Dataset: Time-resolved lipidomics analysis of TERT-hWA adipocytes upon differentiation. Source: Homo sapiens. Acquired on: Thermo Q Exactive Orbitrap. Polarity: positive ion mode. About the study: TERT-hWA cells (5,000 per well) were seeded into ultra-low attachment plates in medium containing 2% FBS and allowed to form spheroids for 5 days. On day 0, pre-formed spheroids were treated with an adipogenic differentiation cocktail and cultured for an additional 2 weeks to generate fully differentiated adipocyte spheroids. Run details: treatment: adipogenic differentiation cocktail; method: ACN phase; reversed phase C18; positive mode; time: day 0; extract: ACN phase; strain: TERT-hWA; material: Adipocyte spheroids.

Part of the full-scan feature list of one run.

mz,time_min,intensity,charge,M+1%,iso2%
309.2838,8.23,3.0e4,-,-,-
787.8412,8.23,2.9e4,-,-,-
297.1312,8.23,2.8e4,-,-,-
346.0322,8.23,2.6e4,-,-,-
686.1831,8.27,1.5e5,1,60,42
804.5535,8.27,8.1e4,-,-,-
393.3395,8.27,7.0e4,-,-,-
616.8163,8.27,6.6e4,-,-,-
777.8130,8.27,3.5e4,-,-,-
651.8673,8.31,5.1e4,-,-,-
762.8205,8.31,4.5e4,-,-,-
728.5229,8.31,3.8e4,-,-,-
371.1016,8.31,3.4e4,-,-,-
259.1524,8.31,3.2e4,-,-,-
381.1890,8.31,3.2e4,-,-,-
482.2881,8.31,3.2e4,-,-,-
374.8394,8.31,2.9e4,-,-,-
654.2479,8.36,1.5e5,1,63,40
497.3612,8.36,5.4e4,-,-,-
475.3791,8.36,5.3e4,-,-,-
445.3357,8.36,4.8e4,-,-,-
300.1809,8.36,4.4e4,-,-,-
332.9159,8.36,4.4e4,-,-,-
886.7693,8.36,3.5e4,-,-,-
974.8144,8.36,3.1e4,-,-,-
271.0330,8.40,6.9e4,-,-,-
792.5548,8.40,4.1e4,-,-,-
319.2846,8.40,3.3e4,-,-,-
844.7944,8.40,3.3e4,-,-,-
460.3063,8.40,3.2e4,-,-,-
845.8005,8.40,2.9e4,-,-,-
964.7859,8.44,4.1e4,-,-,-
432.9191,8.44,2.7e4,-,-,-
301.2935,8.44,2.5e4,-,-,-
852.5599,8.49,9.9e4,-,-,-
830.5764,8.49,8.6e4,1,61,-
678.5075,8.49,7.6e4,1,40,-
281.1652,8.49,3.2e4,-,-,-
259.2054,8.49,3.0e4,-,-,-
497.2585,8.49,2.8e4,-,-,-
576.4666,8.53,1.5e5,-,-,-
754.5391,8.53,9.0e4,-,-,-
626.8452,8.53,6.7e4,-,-,-
495.8342,8.53,3.5e4,-,-,-
724.5075,8.58,9.8e4,1,49,-
569.3857,8.58,8.2e4,-,-,-
896.7980,8.58,5.6e4,-,-,-
679.4498,8.58,5.3e4,-,-,-
802.5976,8.58,3.4e4,-,-,-
444.4052,8.62,3.0e4,-,-,-
856.5853,8.67,3.3e4,-,-,-
312.3264,8.67,3.1e4,-,-,-
404.4102,8.71,4.7e4,-,-,-
283.1155,8.71,3.3e4,-,-,-
294.1915,8.71,3.0e4,-,-,-
922.5004,8.76,1.1e5,-,-,-
787.6196,8.76,1.0e5,-,-,-
874.5579,8.76,1.0e5,1,49,-
844.4840,8.76,7.8e4,-,-,-
777.5390,8.76,5.7e4,1,63,-
352.2333,8.76,4.9e4,-,-,-
420.2601,8.76,4.4e4,-,-,-
392.2654,8.76,3.4e4,-,-,-
278.1316,8.76,3.3e4,-,-,-
324.2749,8.76,2.7e4,-,-,-
608.4680,8.80,6.8e4,-,-,-
393.2878,8.80,3.8e4,-,-,-
330.3006,8.80,3.0e4,-,-,-
325.1995,8.85,3.3e4,-,-,-
309.1312,8.85,3.2e4,-,-,-
257.0999,8.85,2.6e4,-,-,-
312.2530,8.89,5.0e4,-,-,-
366.2642,8.89,2.7e4,-,-,-
481.4735,8.94,6.0e4,-,-,-
320.2436,8.94,3.8e4,-,-,-
322.2954,8.94,3.5e4,-,-,-
526.5322,8.94,3.2e4,-,-,-
752.5206,8.94,3.1e4,-,-,-
265.1428,8.98,3.0e4,-,-,-
537.1674,8.98,2.8e4,-,-,-
583.8799,9.03,6.9e4,-,-,-
677.5607,9.03,4.8e4,-,-,-
802.5366,9.03,4.5e4,-,-,-
495.8345,9.03,3.1e4,-,-,-
381.3414,9.03,2.9e4,-,-,-
604.7906,9.03,2.8e4,-,-,-
793.5410,9.07,5.5e4,-,-,-
499.2894,9.07,5.1e4,-,-,-
828.5522,9.07,4.8e4,-,-,-
886.7688,9.07,3.2e4,-,-,-
348.2022,9.07,2.8e4,-,-,-
281.1364,9.12,3.3e4,-,-,-
497.2584,9.12,3.2e4,-,-,-
552.7892,9.12,2.7e4,-,-,-
327.3819,9.16,3.0e4,-,-,-
764.5211,9.20,1.2e5,1,46,-
309.2837,9.20,3.3e4,-,-,-
280.8380,9.20,3.2e4,-,-,-
536.8786,9.20,2.6e4,-,-,-
627.5359,9.25,1.7e5,-,-,-
887.5656,9.25,1.4e5,-,-,-
931.5298,9.25,1.4e5,1,50,-
794.5715,9.25,8.6e4,1,65,-
768.5550,9.25,7.3e4,1,52,-
692.5232,9.25,6.5e4,-,-,-
341.1575,9.25,5.1e4,-,-,-
691.4856,9.25,4.8e4,-,-,-
803.5431,9.25,4.6e4,-,-,-
836.5446,9.25,3.9e4,-,-,-
546.3439,9.25,3.9e4,-,-,-
375.0668,9.25,3.7e4,-,-,-
381.1889,9.25,3.0e4,-,-,-
356.9098,9.25,2.7e4,-,-,-
652.4499,9.29,6.8e4,-,-,-
629.3720,9.29,4.1e4,-,-,-
715.5757,9.29,4.0e4,-,-,-
385.1540,9.29,3.7e4,-,-,-
330.1702,9.29,3.5e4,-,-,-
404.2648,9.29,3.4e4,-,-,-
427.8472,9.29,3.1e4,-,-,-
346.0321,9.29,2.8e4,-,-,-
719.5714,9.34,6.6e4,1,44,-
326.2688,9.34,3.2e4,-,-,-
708.5140,9.34,2.9e4,-,-,-
294.1917,9.34,2.8e4,-,-,-
319.2845,9.38,2.9e4,-,-,-
421.8890,9.38,2.7e4,-,-,-
285.2428,9.38,2.6e4,-,-,-
760.2019,9.43,7.5e4,-,-,-
340.9304,9.43,3.7e4,-,-,-
297.1312,9.43,3.1e4,-,-,-
344.2071,9.43,3.0e4,-,-,-
572.4891,9.47,1.3e5,-,-,-
738.5233,9.47,1.1e5,-,-,-
735.4629,9.47,9.3e4,-,-,-
297.1852,9.47,8.0e4,-,-,-
647.4232,9.47,7.9e4,-,-,-
565.3876,9.47,7.0e4,-,-,-
334.2226,9.47,6.5e4,-,-,-
666.6040,9.47,4.4e4,-,-,-
762.2005,9.47,4.4e4,3,176,-
295.1519,9.47,4.1e4,-,-,-
408.9184,9.47,3.7e4,-,-,-
757.4447,9.52,1.5e5,1,55,-
592.4581,9.52,1.4e5,-,-,-
585.3562,9.52,6.8e4,-,-,-
771.5728,9.52,6.5e4,-,-,-
640.5883,9.52,6.1e4,-,-,-
812.5455,9.52,6.0e4,-,-,-
323.1468,9.52,4.2e4,-,-,-
664.5288,9.52,3.7e4,-,-,-
460.3064,9.52,3.7e4,-,-,-
766.7794,9.52,3.5e4,-,-,-
295.1156,9.52,3.5e4,-,-,-
672.5258,9.52,3.2e4,-,-,-
283.1156,9.52,3.2e4,-,-,-
828.8103,9.56,8.1e4,-,-,-
752.7912,9.56,4.1e4,-,-,-
719.8548,9.56,4.0e4,-,-,-
777.8128,9.56,3.6e4,-,-,-
484.8012,9.56,3.5e4,-,-,-
343.1733,9.56,3.2e4,-,-,-
692.8355,9.61,1.6e5,-,-,-
285.1311,9.61,5.5e4,-,-,-
964.7861,9.61,4.5e4,-,-,-
325.1625,9.61,4.2e4,-,-,-
337.2350,9.61,4.2e4,-,-,-
316.1756,9.61,3.8e4,-,-,-
352.1030,9.61,3.6e4,-,-,-
974.8152,9.61,3.4e4,-,-,-
470.8126,9.61,3.2e4,-,-,-
764.5596,9.65,6.9e4,1,57,-
327.1418,9.65,5.5e4,-,-,-
269.0746,9.65,4.9e4,-,-,-
328.2483,9.65,3.9e4,-,-,-
538.8004,9.65,3.2e4,-,-,-
906.6066,9.70,9.8e4,-,-,-
427.2460,9.70,3.1e4,-,-,-
764.5233,9.74,1.1e5,-,-,-
788.5448,9.74,9.5e4,1,50,93
582.8629,9.74,2.9e4,-,-,-
748.5278,9.79,1.5e5,1,52,-
770.5695,9.79,1.2e5,-,-,-
691.5754,9.79,5.3e4,-,-,-
352.2480,9.79,4.3e4,-,-,-
320.2434,9.79,3.7e4,-,-,-
325.1995,9.79,3.5e4,-,-,-
392.2651,9.79,3.0e4,-,-,-
738.5935,9.83,8.4e4,-,-,-
964.5917,9.83,7.7e4,-,-,-
781.6446,9.83,4.3e4,-,-,-
252.1811,9.83,3.4e4,-,-,-
259.2054,9.83,3.4e4,-,-,-
381.3410,9.83,3.1e4,-,-,-
374.2540,9.83,3.0e4,-,-,-
267.2685,9.83,3.0e4,-,-,-
896.6037,9.87,1.2e5,1,45,-
793.5464,9.87,1.1e5,-,-,-
744.4950,9.87,7.1e4,-,-,-
792.5898,9.87,6.7e4,-,-,-
776.6057,9.87,6.4e4,-,-,-
818.5886,9.87,6.1e4,-,-,-
898.5552,9.87,5.7e4,-,-,-
856.5821,9.87,4.9e4,-,-,-
1032.5804,9.87,4.6e4,-,-,-
728.5211,9.92,1.1e5,1,38,-
558.4867,9.92,1.1e5,-,-,-
759.6218,9.92,6.6e4,-,-,-
299.2583,9.92,4.9e4,-,-,-
820.5848,9.92,4.3e4,-,-,-
253.2161,9.92,3.8e4,-,-,-
359.2413,9.92,3.7e4,-,-,-
536.5044,9.97,8.4e4,-,-,-
470.4209,9.97,4.1e4,-,-,-
313.2357,9.97,4.0e4,-,-,-
770.5108,9.97,3.2e4,-,-,-
293.1731,10.01,4.7e4,-,-,-
251.1641,10.01,4.5e4,-,-,-
385.1841,10.01,3.7e4,-,-,-
443.3349,10.01,3.4e4,-,-,-
309.1310,10.01,3.4e4,-,-,-
480.1581,10.01,3.3e4,-,-,-
740.5233,10.06,1.4e5,1,49,-
792.5535,10.06,1.1e5,-,-,-
729.5914,10.06,1.0e5,1,63,-
814.5608,10.06,9.4e4,1,66,-
822.5219,10.06,6.5e4,1,75,-
517.4260,10.06,5.1e4,-,-,-
539.4081,10.06,4.5e4,-,-,-
404.2644,10.06,3.8e4,-,-,-
411.1723,10.06,3.6e4,-,-,-
562.4836,10.06,3.3e4,-,-,-
292.2119,10.06,3.1e4,-,-,-
848.5387,10.10,8.4e4,-,-,-
316.2485,10.10,4.7e4,-,-,-
265.1798,10.10,3.6e4,-,-,-
690.5057,10.15,6.3e4,-,-,-
964.7853,10.15,4.1e4,-,-,-
541.4510,10.15,3.8e4,-,-,-
400.9030,10.15,3.4e4,-,-,-
319.2844,10.15,3.0e4,-,-,-
998.2897,10.19,1.7e5,1,79,-
283.1524,10.19,4.7e4,-,-,-
450.3214,10.19,4.4e4,-,-,-
327.1783,10.19,4.2e4,-,-,-
400.2333,10.19,3.4e4,-,-,-
259.1521,10.19,3.4e4,-,-,-
719.8550,10.24,3.6e4,-,-,-
346.0318,10.24,3.4e4,-,-,-
366.2640,10.24,3.2e4,-,-,-
752.7905,10.24,3.2e4,-,-,-
716.5239,10.28,1.1e5,1,48,-
743.5407,10.28,7.0e4,-,-,-
774.5441,10.28,5.5e4,-,-,-
499.9052,10.28,5.2e4,-,-,-
380.2799,10.28,4.7e4,-,-,-
288.9555,10.28,4.6e4,-,-,-
409.2720,10.28,4.3e4,-,-,-
359.2409,10.28,4.1e4,-,-,-
702.5374,10.28,4.1e4,-,-,-
253.1424,10.28,4.1e4,-,-,-
299.1469,10.33,5.3e4,-,-,-
369.1890,10.33,4.3e4,-,-,-
271.1533,10.33,3.9e4,-,-,-
288.9222,10.33,3.6e4,-,-,-
316.1755,10.37,3.6e4,-,-,-
310.2229,10.42,4.8e4,-,-,-
271.2269,10.42,4.0e4,-,-,-
399.2505,10.42,3.3e4,-,-,-
727.5700,10.46,1.6e5,1,48,-
736.6064,10.46,1.5e5,1,58,-
685.5517,10.46,1.3e5,-,-,-
753.3793,10.46,1.3e5,1,38,-
832.5850,10.46,1.2e5,1,42,-
969.5298,10.46,1.1e5,1,62,-
753.8651,10.46,9.4e4,-,-,-
1115.5314,10.46,8.9e4,-,-,-
874.5543,10.46,8.5e4,-,-,-
844.0811,10.46,8.3e4,-,-,-
778.0717,10.46,7.1e4,2,76,-
739.2286,10.46,5.5e4,-,-,-
267.1585,10.46,5.0e4,-,-,-
557.4458,10.46,4.6e4,-,-,-
895.5477,10.51,1.6e5,-,-,-
877.5754,10.51,1.6e5,2,59,-
1151.8958,10.51,1.4e5,2,128,-
1140.9078,10.51,1.3e5,-,-,-
764.1010,10.51,1.3e5,-,-,-
794.5690,10.51,1.2e5,-,-,-
873.5678,10.51,1.1e5,-,-,-
1141.4049,10.51,8.9e4,-,-,-
1037.5169,10.51,8.5e4,-,-,-
945.5629,10.51,7.1e4,-,-,-
912.0694,10.51,6.8e4,-,-,-
917.5254,10.51,6.4e4,-,-,-
377.3267,10.51,5.2e4,-,-,-
901.5418,10.55,1.3e5,1,52,51
490.4258,10.55,1.1e5,-,-,-
859.5613,10.55,1.1e5,-,-,-
1186.3902,10.55,7.2e4,-,-,-
1105.5060,10.55,5.4e4,-,-,-
330.1699,10.55,4.6e4,-,-,-
336.2380,10.55,4.0e4,-,-,-
742.5371,10.60,1.6e5,-,-,-
492.4420,10.60,1.0e5,-,-,-
822.6032,10.60,9.3e4,-,-,-
753.8270,10.60,6.5e4,-,-,-
1116.5373,10.60,5.0e4,-,-,-
531.4411,10.64,8.1e4,-,-,-
553.4226,10.64,7.5e4,-,-,-
350.9873,10.64,5.6e4,-,-,-
414.3129,10.64,4.5e4,-,-,-
326.2538,10.64,4.3e4,-,-,-
774.2537,10.69,1.5e5,-,-,-
798.6002,10.69,1.1e5,-,-,-
710.5600,10.69,1.0e5,-,-,-
576.4989,10.69,8.4e4,-,-,-
393.2880,10.69,6.5e4,-,-,-
730.5373,10.69,5.6e4,-,-,-
772.5271,10.73,1.1e5,1,56,-
834.5238,10.73,7.4e4,-,-,-
465.3767,10.73,5.6e4,-,-,-
281.1650,10.73,4.4e4,-,-,-
546.3427,10.73,4.2e4,-,-,-
271.1530,10.73,4.1e4,-,-,-
283.1904,10.73,3.8e4,-,-,-
777.5661,10.78,1.2e5,-,-,-
572.4881,10.78,9.0e4,-,-,-
767.6274,10.78,5.6e4,-,-,-
768.2064,10.78,4.0e4,-,-,-
792.6035,10.82,1.5e5,1,53,-
796.5636,10.82,1.4e5,-,-,-
796.5261,10.82,1.1e5,-,-,-
716.5587,10.82,7.7e4,-,-,-
411.1722,10.82,5.2e4,-,-,-
702.5359,10.82,5.0e4,-,-,-
443.3348,10.82,4.9e4,-,-,-
799.6046,10.87,6.2e4,-,-,-
707.4932,10.87,5.9e4,-,-,-
327.3814,10.87,4.8e4,-,-,-
608.5254,10.91,8.3e4,-,-,-
489.3945,10.91,8.1e4,-,-,-
580.4941,10.91,7.5e4,-,-,-
585.4494,10.96,1.3e5,1,37,-
327.1783,11.00,4.2e4,-,-,-
340.9294,11.00,4.0e4,-,-,-
513.3714,11.10,4.6e4,-,-,-
719.8533,11.10,3.6e4,-,-,-
792.5552,11.14,1.1e5,1,44,-
562.8181,11.14,6.3e4,-,-,-
273.1389,11.14,3.9e4,-,-,-
315.1782,11.14,3.8e4,-,-,-
1072.3093,11.18,1.0e5,-,-,-
1074.3087,11.18,9.1e4,-,-,-
271.0331,11.18,4.5e4,-,-,-
381.3413,11.18,3.4e4,-,-,-
718.5741,11.23,9.8e4,-,-,-
719.6073,11.23,8.6e4,-,-,-
518.5155,11.23,7.1e4,-,-,-
786.5256,11.23,5.9e4,-,-,-
876.5705,11.28,1.6e5,1,58,-
560.4719,11.28,1.3e5,-,-,-
772.5267,11.28,1.0e5,-,-,-
744.5902,11.28,6.5e4,-,-,-
576.5566,11.28,5.0e4,-,-,-
406.3295,11.28,3.9e4,-,-,-
760.6583,11.32,1.3e5,1,47,-
576.4765,11.32,1.0e5,-,-,-
918.5436,11.32,7.7e4,-,-,-
840.5268,11.32,6.5e4,-,-,-
786.6777,11.32,6.5e4,-,-,-
360.3112,11.32,5.0e4,-,-,-
546.3437,11.32,4.7e4,-,-,-
276.1809,11.32,4.3e4,-,-,-
328.2482,11.32,4.0e4,-,-,-
390.2492,11.32,3.9e4,-,-,-
766.5366,11.36,1.4e5,1,49,-
798.5411,11.36,8.3e4,-,-,-
726.5434,11.36,4.9e4,-,-,-
296.2435,11.36,4.8e4,-,-,-
271.2271,11.36,4.6e4,-,-,-
330.1702,11.36,4.1e4,-,-,-
986.5295,11.36,4.1e4,-,-,-
320.2435,11.36,3.8e4,-,-,-
452.3375,11.36,3.7e4,-,-,-
760.5291,11.41,1.1e5,1,42,-
760.6433,11.41,5.7e4,-,-,-
814.6235,11.41,5.7e4,-,-,-
384.3475,11.41,3.6e4,-,-,-
740.5220,11.45,8.7e4,-,-,-
332.9996,11.45,3.4e4,-,-,-
812.5174,11.50,9.5e4,-,-,-
278.2693,11.50,4.7e4,-,-,-
304.2123,11.50,4.7e4,-,-,-
360.2379,11.50,4.7e4,-,-,-
415.1860,11.50,4.3e4,-,-,-
794.5700,11.54,1.7e5,1,58,-
316.2486,11.54,4.2e4,-,-,-
315.1784,11.54,3.6e4,-,-,-
513.3717,11.63,4.4e4,-,-,-
